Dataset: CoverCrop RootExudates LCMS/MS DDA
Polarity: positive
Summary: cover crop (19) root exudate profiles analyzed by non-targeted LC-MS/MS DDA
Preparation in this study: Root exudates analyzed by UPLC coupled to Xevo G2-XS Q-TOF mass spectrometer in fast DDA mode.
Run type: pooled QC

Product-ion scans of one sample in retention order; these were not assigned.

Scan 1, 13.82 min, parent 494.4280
BIG PEAKS [above 20% of base peak] | 152.1085
MID-SIZE PEAKS [5-20%] | 124.1157 / 138.0937 / 153.1078 / 170.1186 / 170.1294 / 238.1851 / 252.1903 / 252.2012
SMALL PEAKS [below 5%] | 83.0878 / 100.1156 / 135.0809 / 156.1019 / 170.1100 / 224.1956 / 242.2091 / 252.2123 / 253.2005

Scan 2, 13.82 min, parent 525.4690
BIG PEAKS [above 20% of base peak] | 210.1497 / 210.1613
MID-SIZE PEAKS [5-20%] | 111.0484 / 128.0671 / 128.0752 / 133.0853 / 211.1459 / 211.1546 / 480.4318 / 480.4488
SMALL PEAKS [below 5%] | 89.0622 / 133.0925 / 182.1533 / 182.1608 / 328.2193 / 471.3743 / 481.4398 / 507.4591

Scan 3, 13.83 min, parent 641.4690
BIG PEAKS [above 20% of base peak] | 83.0883 / 129.0491 / 147.8687 / 221.1513 / 231.2129 / 293.2044 / 299.2613 / 302.7094 / 356.0591 / 415.4020 / 475.4956 / 483.3470 / 542.4043 / 595.3268 / 605.4603 / 605.4731 / 606.3902 / 606.5112

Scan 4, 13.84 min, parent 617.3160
BIG PEAKS [above 20% of base peak] | 101.0587 / 250.2138 / 260.2107 / 282.2291 / 389.4061 / 391.1941 / 494.9125 / 500.4015 / 541.3809 / 556.4670 / 556.4890 / 571.3401

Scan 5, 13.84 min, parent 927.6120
BIG PEAKS [above 20% of base peak] | 927.6108
SMALL PEAKS [below 5%] | 101.0875 / 117.0897 / 175.1301 / 175.1387 / 241.2599 / 291.1876 / 357.7599 / 387.1484 / 407.1596 / 495.1121 / 728.4645 / 735.5114 / 837.6764 / 844.4948 / 854.6438 / 882.6456 / 911.3287

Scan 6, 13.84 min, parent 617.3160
BIG PEAKS [above 20% of base peak] | 123.0902 / 177.1627 / 200.2067 / 202.1165 / 265.2493 / 273.0223 / 281.2721 / 321.1657 / 347.1093 / 403.3067 / 433.4409 / 434.3745 / 517.1412 / 533.2969 / 533.6703 / 536.9594

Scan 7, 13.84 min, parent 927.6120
BIG PEAKS [above 20% of base peak] | 927.6143
SMALL PEAKS [below 5%] | 115.0718 / 214.1290 / 233.1760 / 267.1765 / 315.2479 / 359.2850 / 375.1021 / 385.2346 / 403.2078 / 407.2993 / 613.7292 / 625.4291 / 745.4618 / 754.1280 / 810.2473 / 865.4354 / 883.7084

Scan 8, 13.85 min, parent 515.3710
BIG PEAKS [above 20% of base peak] | 229.1584 / 244.1341 / 263.2399 / 363.1749 / 498.4217

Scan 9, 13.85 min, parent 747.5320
BIG PEAKS [above 20% of base peak] | 747.5211
MID-SIZE PEAKS [5-20%] | 84.0858 / 97.0635 / 149.0240 / 161.0630 / 224.1749 / 233.1823 / 283.2619 / 301.0785 / 351.2573 / 386.3294 / 405.3023 / 477.3311 / 557.3721 / 685.4780 / 685.5264 / 729.7412 / 730.5640

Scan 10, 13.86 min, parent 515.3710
BIG PEAKS [above 20% of base peak] | 177.1013 / 191.1538 / 257.1606 / 282.2859 / 296.1817 / 362.3506 / 497.2260 / 497.4929 / 498.4827

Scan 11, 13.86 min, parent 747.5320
BIG PEAKS [above 20% of base peak] | 747.5429
MID-SIZE PEAKS [5-20%] | 225.2689 / 280.1802 / 324.2632 / 406.1272 / 453.2991 / 480.3319 / 674.5091 / 701.5285 / 722.0072 / 729.4853
SMALL PEAKS [below 5%] | 312.3049 / 387.4056 / 460.4608 / 547.3152 / 648.2498 / 701.4084 / 706.9465

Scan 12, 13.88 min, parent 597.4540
BIG PEAKS [above 20% of base peak] | 64.9763 / 79.0545 / 133.0846 / 219.2201 / 267.1823 / 291.2726 / 295.2165 / 370.3375 / 438.7907 / 442.3535 / 485.2110 / 507.3030 / 561.4361 / 570.3038

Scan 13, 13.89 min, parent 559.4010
BIG PEAKS [above 20% of base peak] | 117.0715 / 201.0817 / 465.3902 / 513.4923 / 514.2697 / 541.5057

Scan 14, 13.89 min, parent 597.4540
BIG PEAKS [above 20% of base peak] | 111.0519 / 137.1308 / 191.1686 / 201.1593 / 223.0705 / 227.2114 / 273.9438 / 354.8723 / 392.2551 / 405.4464 / 441.1036 / 469.6725 / 557.4762 / 569.3229 / 579.4593

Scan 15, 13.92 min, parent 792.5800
BIG PEAKS [above 20% of base peak] | 167.1152 / 252.1930 / 289.1936 / 323.2609 / 376.3012 / 411.1772 / 493.8177 / 523.4758 / 538.5090 / 677.4583 / 699.4904 / 758.5543 / 778.6077 / 778.7744 / 792.5682

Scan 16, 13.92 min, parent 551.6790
BIG PEAKS [above 20% of base peak] | 89.0585 / 101.1198 / 123.1104 / 131.0725 / 142.0959 / 235.1833 / 239.2303 / 246.1730 / 268.1182 / 309.3237 / 313.1738 / 426.7447 / 446.2369 / 486.9469 / 491.1718 / 492.4929 / 496.2872 / 508.4528

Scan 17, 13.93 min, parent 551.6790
BIG PEAKS [above 20% of base peak] | 57.0690 / 85.0898 / 221.2056 / 233.1655 / 293.2502 / 301.1934 / 313.3264 / 367.3003 / 382.1740 / 387.3029 / 449.3667 / 495.2704 / 496.2831 / 511.4249 / 517.4880 / 525.2723 / 528.2543

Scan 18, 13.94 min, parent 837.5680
BIG PEAKS [above 20% of base peak] | 197.1412 / 227.0860 / 251.1808 / 355.0721 / 385.8253 / 423.3681 / 535.3173 / 593.5400 / 619.6180 / 707.5141 / 724.1473 / 751.0662 / 775.6642 / 796.5355 / 803.7726 / 804.0209 / 819.7041 / 820.5408

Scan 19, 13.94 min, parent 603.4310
BIG PEAKS [above 20% of base peak] | 125.1335 / 235.1723 / 271.2165 / 283.2727 / 324.1776 / 373.8123 / 389.2310 / 404.3144 / 413.1769 / 413.2762 / 446.1479 / 449.2228 / 481.7365 / 522.3785 / 565.5040 / 592.0610

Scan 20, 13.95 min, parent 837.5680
BIG PEAKS [above 20% of base peak] | 837.5760
MID-SIZE PEAKS [5-20%] | 81.0306 / 270.7013 / 297.2429 / 367.3549 / 595.4556 / 599.1384 / 607.4188 / 618.1951 / 635.4103 / 636.4359 / 675.5336 / 687.5034 / 822.1840
SMALL PEAKS [below 5%] | 117.0866 / 340.0906 / 525.8422 / 579.3669

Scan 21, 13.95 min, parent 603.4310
BIG PEAKS [above 20% of base peak] | 137.1085 / 603.4377
MID-SIZE PEAKS [5-20%] | 98.9827 / 127.0810 / 244.1430 / 249.1755 / 318.2179 / 361.2259 / 483.3808 / 522.3974 / 592.0383

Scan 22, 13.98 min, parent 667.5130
BIG PEAKS [above 20% of base peak] | 191.1754 / 221.0832 / 240.2336 / 252.1988 / 265.1945 / 292.1574 / 302.2315 / 355.0670 / 415.2323 / 423.4229 / 466.1704 / 544.9304 / 603.4966 / 622.3986 / 627.4852 / 650.5436 / 664.4592 / 667.5203

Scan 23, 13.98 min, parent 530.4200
BIG PEAKS [above 20% of base peak] | 172.0885 / 274.2255 / 288.9441 / 295.1662 / 333.2868 / 371.1606 / 371.2460 / 374.8091 / 419.2532 / 430.3683 / 449.9263 / 491.2760

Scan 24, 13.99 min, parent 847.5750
BIG PEAKS [above 20% of base peak] | 847.5826
MID-SIZE PEAKS [5-20%] | 96.9226 / 113.0641 / 115.0820 / 356.0644 / 399.9149 / 438.8055 / 461.3826 / 520.2437 / 549.3170 / 578.4818 / 643.9783 / 720.5020 / 738.6491 / 749.7758 / 751.8187 / 787.6830 / 792.4984

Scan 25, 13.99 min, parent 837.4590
BIG PEAKS [above 20% of base peak] | 837.4618
SMALL PEAKS [below 5%] | 171.0968 / 185.9348 / 233.1771 / 294.2466 / 367.3427 / 399.2646 / 426.2428 / 503.4073 / 504.1190 / 504.3046 / 533.3851 / 541.3820 / 720.6505 / 721.8394 / 727.5239 / 795.9728 / 820.5374

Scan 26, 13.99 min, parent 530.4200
BIG PEAKS [above 20% of base peak] | 135.0764 / 137.1295 / 161.1370 / 191.1792 / 202.0479 / 207.0990 / 260.1284 / 270.8747 / 276.2433 / 278.2515 / 295.1655 / 391.0943 / 446.3657 / 448.9083 / 469.3321 / 496.3383

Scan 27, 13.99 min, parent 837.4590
BIG PEAKS [above 20% of base peak] | 837.4529
MID-SIZE PEAKS [5-20%] | 325.1887 / 720.7993 / 793.5328 / 819.6259
SMALL PEAKS [below 5%] | 189.1637 / 291.2121 / 298.2505 / 307.2563 / 341.7783 / 356.2385 / 429.0952 / 430.0939 / 517.8520 / 553.3793 / 566.4909 / 662.4301 / 687.9286

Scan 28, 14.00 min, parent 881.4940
BIG PEAKS [above 20% of base peak] | 881.4843
MID-SIZE PEAKS [5-20%] | 399.2993 / 565.2289 / 612.9188 / 640.4512 / 761.5397 / 799.7268 / 800.9538 / 808.2854 / 813.6151 / 860.3139 / 873.5832
SMALL PEAKS [below 5%] | 354.1982 / 551.3978 / 672.4941 / 787.3271

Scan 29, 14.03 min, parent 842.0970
BIG PEAKS [above 20% of base peak] | 59.0485 / 115.0843 / 151.0864 / 175.1404 / 244.1647 / 331.7359 / 373.2561 / 447.3015 / 505.3246 / 542.3925 / 544.3112 / 561.3861 / 622.4069 / 625.5118 / 636.5257 / 679.4674 / 823.6647 / 825.4545

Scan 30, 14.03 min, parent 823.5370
BIG PEAKS [above 20% of base peak] | 823.5396
MID-SIZE PEAKS [5-20%] | 89.0616 / 210.1552 / 225.1323 / 342.1975 / 408.2843 / 431.2910 / 442.3364 / 497.4655 / 523.4902 / 566.8264 / 587.5153 / 625.3998 / 631.5632 / 661.5233
SMALL PEAKS [below 5%] | 159.1353 / 222.2401 / 309.2230

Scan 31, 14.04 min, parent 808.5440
BIG PEAKS [above 20% of base peak] | 808.5430
MID-SIZE PEAKS [5-20%] | 59.0610 / 145.1269 / 254.2054 / 270.2076 / 335.2368 / 366.7310 / 399.3086 / 415.0365 / 496.3260 / 530.4597 / 604.5553 / 649.4645 / 649.4946 / 711.5416 / 780.5323 / 793.4002 / 794.5071

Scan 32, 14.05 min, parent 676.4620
BIG PEAKS [above 20% of base peak] | 81.0289 / 117.1006 / 135.1283 / 161.0804 / 215.1361 / 233.1686 / 266.1682 / 266.2087 / 286.1607 / 296.1847 / 339.2025 / 367.2052 / 459.2759 / 592.4755 / 622.4244 / 646.5368 / 648.3362 / 659.5826

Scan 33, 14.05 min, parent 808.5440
BIG PEAKS [above 20% of base peak] | 511.4418 / 808.5435
MID-SIZE PEAKS [5-20%] | 64.9775 / 117.0994 / 157.1244 / 159.1372 / 289.2222 / 337.2986 / 505.3233 / 631.4951 / 649.4819 / 673.4913 / 730.9733 / 752.8397 / 780.5661

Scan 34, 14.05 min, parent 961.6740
BIG PEAKS [above 20% of base peak] | 100.1073 / 237.1526 / 306.7354 / 312.7563 / 334.2386 / 343.2761 / 448.4041 / 486.4586 / 527.4003 / 713.4674 / 719.5249 / 725.3221 / 763.5870 / 786.7499 / 816.5848 / 841.7526 / 876.6342 / 944.7970

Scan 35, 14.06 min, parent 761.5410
BIG PEAKS [above 20% of base peak] | 761.5504
MID-SIZE PEAKS [5-20%] | 100.1157 / 119.0831 / 127.1495 / 186.8752 / 222.0805 / 233.1802 / 263.2482 / 292.2697 / 328.2011 / 445.3022 / 447.3030 / 589.4830 / 616.4369 / 669.4387 / 677.4930

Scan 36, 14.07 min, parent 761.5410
BIG PEAKS [above 20% of base peak] | 74.0946 / 115.0740 / 215.1490 / 239.2444 / 407.2434 / 435.2248 / 460.2778 / 505.3185 / 601.4753 / 637.4182 / 653.4279 / 676.5302 / 679.4608 / 680.4855 / 680.8021 / 699.4943 / 716.4484 / 743.6950

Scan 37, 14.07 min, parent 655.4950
BIG PEAKS [above 20% of base peak] | 655.5007
MID-SIZE PEAKS [5-20%] | 64.9790 / 161.1332 / 221.1349 / 353.2611 / 619.4973
SMALL PEAKS [below 5%] | 177.1027 / 210.1468 / 310.8424 / 314.2846 / 329.1259 / 433.3340 / 592.5259 / 614.3344 / 619.4745 / 623.3118

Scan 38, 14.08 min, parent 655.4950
BIG PEAKS [above 20% of base peak] | 191.1098 / 241.0973 / 368.0814 / 592.5048 / 601.3354 / 619.5043 / 620.4908 / 637.6323 / 655.4863
MID-SIZE PEAKS [5-20%] | 101.0542 / 119.0791 / 155.0804 / 265.1926 / 347.2034 / 395.2303 / 459.3230 / 570.8226 / 619.3804

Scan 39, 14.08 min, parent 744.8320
BIG PEAKS [above 20% of base peak] | 744.8354
MID-SIZE PEAKS [5-20%] | 117.0941 / 173.1580 / 196.1230 / 219.1469 / 291.2258 / 348.2880 / 357.2727 / 474.4921 / 506.3262 / 538.5018 / 561.3314 / 603.0244 / 656.3177 / 709.5492 / 716.4532 / 717.4966 / 737.4705

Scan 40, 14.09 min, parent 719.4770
BIG PEAKS [above 20% of base peak] | 540.3466 / 683.9554 / 702.4674 / 719.4692
MID-SIZE PEAKS [5-20%] | 117.0927 / 124.0905 / 268.1652 / 273.1451 / 275.2540 / 347.2857 / 413.2668 / 424.3357 / 470.8712 / 490.3096 / 603.3391 / 649.9628 / 679.4266 / 697.8029

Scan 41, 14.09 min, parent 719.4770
BIG PEAKS [above 20% of base peak] | 692.4576 / 719.4691
MID-SIZE PEAKS [5-20%] | 203.1652 / 253.1338 / 315.2791 / 392.3544 / 409.2917 / 433.3461 / 441.3122 / 442.4224 / 523.4946 / 593.4829 / 698.4728 / 706.5346

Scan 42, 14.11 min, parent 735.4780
BIG PEAKS [above 20% of base peak] | 135.1117 / 348.2282 / 426.7247 / 509.2125 / 562.4561 / 568.4694 / 595.3982 / 690.2997
MID-SIZE PEAKS [5-20%] | 109.1047 / 273.1388 / 280.1646 / 302.1990 / 331.2685 / 508.3472 / 558.0173 / 570.3975 / 589.4673 / 657.4257

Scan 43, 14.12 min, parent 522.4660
BIG PEAKS [above 20% of base peak] | 298.2766
MID-SIZE PEAKS [5-20%] | 81.0663 / 100.1141 / 239.1824 / 241.2204 / 274.1851 / 280.2551 / 280.2709 / 284.2572 / 299.2830 / 312.2871 / 327.1510 / 327.3258 / 340.3069 / 469.4420 / 481.3799 / 512.5505
SMALL PEAKS [below 5%] | 486.4148

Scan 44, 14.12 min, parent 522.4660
BIG PEAKS [above 20% of base peak] | 100.1084 / 298.2775 / 298.2908 / 299.2738
MID-SIZE PEAKS [5-20%] | 100.1187 / 280.2562 / 281.2709 / 298.2617 / 326.2980 / 335.3011 / 419.0019 / 463.3029 / 481.2574 / 487.3887 / 495.2463 / 516.7444
SMALL PEAKS [below 5%] | 184.0852 / 226.2167

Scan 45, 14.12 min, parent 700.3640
BIG PEAKS [above 20% of base peak] | 295.1731 / 313.1946 / 350.7220 / 370.2361 / 371.1700 / 448.2908 / 449.3038 / 459.1839 / 490.4928 / 569.8820 / 619.4067 / 641.9407 / 653.4154 / 656.4243 / 659.5692 / 672.4411 / 672.8633 / 682.5777

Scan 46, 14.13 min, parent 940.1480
BIG PEAKS [above 20% of base peak] | 940.1613
MID-SIZE PEAKS [5-20%] | 228.2357 / 233.1453 / 262.2003 / 263.1632 / 283.2573 / 322.2474 / 395.3832 / 397.2754 / 523.6832 / 524.3232 / 616.7834 / 629.4212 / 655.6660 / 859.0034 / 878.5458 / 894.8798

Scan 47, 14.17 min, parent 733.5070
BIG PEAKS [above 20% of base peak] | 149.1038 / 150.0943 / 213.1483 / 251.0806 / 291.2246 / 296.2614 / 321.1997 / 372.7360 / 555.8731 / 581.3470 / 612.2093 / 614.4390 / 653.9639 / 678.4501 / 695.5143 / 705.5852 / 715.3224 / 733.5082

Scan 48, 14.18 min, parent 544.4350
BIG PEAKS [above 20% of base peak] | 128.0720 / 297.2176 / 384.3027 / 384.3228 / 527.3558 / 541.5254

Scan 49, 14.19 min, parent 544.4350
BIG PEAKS [above 20% of base peak] | 95.0908 / 124.0815 / 232.0869 / 246.1067 / 279.0900 / 301.0722 / 303.2423 / 326.9601 / 373.3424 / 393.3761 / 399.2170 / 445.4043 / 483.2723 / 496.3243 / 503.4105 / 535.4053 / 544.4342

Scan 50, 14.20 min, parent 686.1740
BIG PEAKS [above 20% of base peak] | 223.0641 / 224.0684 / 281.0534 / 355.0693 / 356.0749 / 371.1046 / 429.0839
MID-SIZE PEAKS [5-20%] | 221.0766 / 223.0724 / 282.0446 / 282.0587 / 297.0885 / 341.0189 / 357.0713 / 372.0930 / 372.1133 / 430.0836 / 431.0888

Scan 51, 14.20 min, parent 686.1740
BIG PEAKS [above 20% of base peak] | 223.0587 / 281.0493 / 355.0720 / 371.1016 / 429.0916
MID-SIZE PEAKS [5-20%] | 223.0736 / 281.0655 / 282.0551 / 297.0743 / 297.0899 / 341.0298 / 342.0233 / 356.0726 / 357.0689 / 371.0873 / 372.0974 / 430.0828 / 431.0855

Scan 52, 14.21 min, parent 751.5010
BIG PEAKS [above 20% of base peak] | 751.4978
MID-SIZE PEAKS [5-20%] | 120.1134 / 155.1848 / 226.2139 / 227.2043 / 269.2476 / 368.1901 / 411.3275 / 519.9930 / 522.8655 / 561.3649 / 624.4802 / 677.4099 / 682.4471 / 688.6234 / 693.5324 / 711.5321 / 735.4870

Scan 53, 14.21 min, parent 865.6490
BIG PEAKS [above 20% of base peak] | 278.1106 / 865.6575
MID-SIZE PEAKS [5-20%] | 163.8794 / 207.0341 / 369.1706 / 446.7312 / 493.2860 / 496.3212 / 534.6778 / 553.4579 / 639.3517 / 665.4532 / 682.5158 / 734.5504 / 737.1560
SMALL PEAKS [below 5%] | 588.0695 / 750.5071 / 807.7597

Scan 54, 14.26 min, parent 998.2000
BIG PEAKS [above 20% of base peak] | 998.1851
MID-SIZE PEAKS [5-20%] | 913.9465 / 957.7401 / 959.0026 / 970.1784
SMALL PEAKS [below 5%] | 100.1149 / 279.1227 / 429.1050 / 445.1260 / 463.1349 / 611.9270 / 661.1179 / 791.9369 / 882.6148 / 904.8174

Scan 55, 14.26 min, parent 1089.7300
BIG PEAKS [above 20% of base peak] | 244.1582 / 301.2043 / 674.5059 / 745.0621 / 783.5023 / 833.6232 / 905.3245 / 921.5360 / 956.6707 / 989.7261 / 1007.9481

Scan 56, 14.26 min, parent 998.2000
BIG PEAKS [above 20% of base peak] | 958.9545 / 998.2081
MID-SIZE PEAKS [5-20%] | 74.0959 / 281.0562 / 290.2531 / 331.2260 / 371.0888 / 485.2972 / 542.4040 / 677.9448 / 756.4675 / 977.5898

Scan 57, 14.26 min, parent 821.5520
BIG PEAKS [above 20% of base peak] | 631.5577 / 821.5603
MID-SIZE PEAKS [5-20%] | 264.1765 / 291.2161 / 310.1680 / 406.2310 / 431.2598 / 469.3697 / 494.4031 / 585.3662 / 689.6364 / 736.1656 / 737.5135 / 741.6519 / 794.5115 / 799.7916 / 814.6331
SMALL PEAKS [below 5%] | 409.2743

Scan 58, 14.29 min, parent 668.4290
BIG PEAKS [above 20% of base peak] | 115.0749 / 166.1242 / 193.1439 / 298.1295 / 355.0796 / 414.2681 / 493.3402 / 549.3773 / 585.9185 / 628.5595 / 633.5220

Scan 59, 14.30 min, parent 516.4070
BIG PEAKS [above 20% of base peak] | 83.0866 / 164.9302 / 310.2693 / 323.2784 / 324.1084 / 371.1703 / 420.2605 / 457.3973

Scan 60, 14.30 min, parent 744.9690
BIG PEAKS [above 20% of base peak] | 177.1113 / 247.8292 / 261.2295 / 264.1795 / 331.2496 / 389.2660 / 424.9146 / 425.3094 / 431.2887 / 466.7959 / 489.1290 / 490.8141 / 559.3810 / 593.4062 / 699.4861 / 700.1155 / 709.4673 / 716.4595

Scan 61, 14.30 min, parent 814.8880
BIG PEAKS [above 20% of base peak] | 172.1071 / 186.7945 / 221.1071 / 284.2656 / 395.9984 / 409.2830 / 449.3743 / 542.2919 / 593.3586 / 613.0181 / 618.5882 / 624.3745 / 707.4844 / 723.4805 / 732.9599 / 770.5191 / 772.9714 / 779.5729

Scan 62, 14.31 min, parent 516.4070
BIG PEAKS [above 20% of base peak] | 231.2072 / 269.2463 / 309.8983 / 345.0769 / 347.2861 / 462.9869

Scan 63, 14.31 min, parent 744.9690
BIG PEAKS [above 20% of base peak] | 57.0729 / 115.0818 / 121.0636 / 157.1290 / 161.1138 / 177.1157 / 177.1260 / 293.1987 / 342.7220 / 376.0147 / 382.2459 / 453.2082 / 499.3855 / 532.8466 / 547.3318 / 691.4476 / 722.4872 / 744.9756

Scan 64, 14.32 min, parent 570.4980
BIG PEAKS [above 20% of base peak] | 71.0827 / 90.0641 / 114.1058 / 133.0897 / 134.0900 / 177.1120 / 205.0869 / 228.1649 / 283.1799 / 371.2214 / 371.2438 / 438.4474 / 485.4820 / 486.3841 / 495.1968 / 503.4847 / 525.4911 / 530.4814

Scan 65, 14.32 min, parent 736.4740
BIG PEAKS [above 20% of base peak] | 117.0889 / 267.1801 / 520.4328 / 554.3676 / 639.3140 / 669.0097 / 712.1215 / 736.4690
MID-SIZE PEAKS [5-20%] | 464.2637 / 486.3118 / 654.9854 / 660.4323 / 661.4266 / 665.4384 / 674.4396 / 691.5924 / 692.4590 / 700.4648

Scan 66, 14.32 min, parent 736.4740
BIG PEAKS [above 20% of base peak] | 194.1490 / 275.2098 / 357.1684 / 363.2351 / 388.9323 / 407.3120 / 426.3615 / 478.7822 / 537.3751 / 539.4448 / 549.3328 / 578.4811 / 617.4965 / 639.4300 / 664.4413 / 696.9976 / 701.2249 / 709.4008

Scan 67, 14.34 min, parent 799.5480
BIG PEAKS [above 20% of base peak] | 282.2595 / 399.0012 / 570.1823 / 601.3231 / 630.3774 / 637.5613 / 670.8204 / 671.4497 / 694.4473 / 714.4813 / 715.4689 / 719.6517 / 737.6180 / 756.5631 / 758.0159 / 771.5208 / 773.6688 / 781.6800

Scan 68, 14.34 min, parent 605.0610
BIG PEAKS [above 20% of base peak] | 81.0776 / 163.0723 / 263.2352 / 265.1769 / 276.2503 / 320.2697 / 321.2436 / 330.2022 / 333.9058 / 383.0054 / 389.3368 / 405.7211 / 504.2237 / 507.2610 / 596.4077

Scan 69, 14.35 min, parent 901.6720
BIG PEAKS [above 20% of base peak] | 289.0095 / 673.5677 / 901.6709
MID-SIZE PEAKS [5-20%] | 273.2575 / 287.1288 / 317.8743 / 409.1780 / 609.7473 / 622.4802 / 644.5065 / 645.3778 / 820.9277 / 844.5842 / 856.5571

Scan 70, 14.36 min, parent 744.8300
BIG PEAKS [above 20% of base peak] | 113.0647 / 157.0984 / 219.0654 / 298.1781 / 302.2070 / 312.7730 / 377.2187 / 377.2542 / 407.2376 / 467.3092 / 521.3073 / 532.2768 / 681.2065 / 682.5579 / 683.7405 / 710.4091 / 716.4466 / 744.8331

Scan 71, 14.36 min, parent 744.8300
BIG PEAKS [above 20% of base peak] | 744.8369
MID-SIZE PEAKS [5-20%] | 244.1384 / 249.1523 / 322.2288 / 476.2526 / 497.7846 / 526.3021 / 528.3524 / 606.1077 / 701.9765 / 706.8044
SMALL PEAKS [below 5%] | 157.0423 / 248.1578 / 467.4225 / 490.0382 / 662.9531 / 672.4192 / 682.5586

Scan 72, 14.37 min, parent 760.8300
BIG PEAKS [above 20% of base peak] | 175.1413 / 249.1040 / 283.0582 / 418.3714 / 459.1919 / 545.3749 / 581.4322 / 647.5261 / 673.3478 / 677.6470 / 699.4770 / 715.4427 / 718.5063 / 732.0649 / 741.5289
MID-SIZE PEAKS [5-20%] | 259.1273 / 272.8225 / 425.3594

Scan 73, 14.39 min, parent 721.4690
BIG PEAKS [above 20% of base peak] | 721.4778
MID-SIZE PEAKS [5-20%] | 117.0871 / 138.0925 / 299.0486 / 395.2558 / 425.2313 / 483.3668 / 516.5209 / 603.4964 / 607.7056 / 641.5142
SMALL PEAKS [below 5%] | 397.2771 / 409.2494

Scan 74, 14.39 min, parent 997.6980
BIG PEAKS [above 20% of base peak] | 997.7021
MID-SIZE PEAKS [5-20%] | 363.7577 / 581.3791 / 635.5266 / 731.4766 / 786.6353 / 793.9761 / 798.5905 / 831.5713 / 897.7247 / 952.7010 / 970.6118
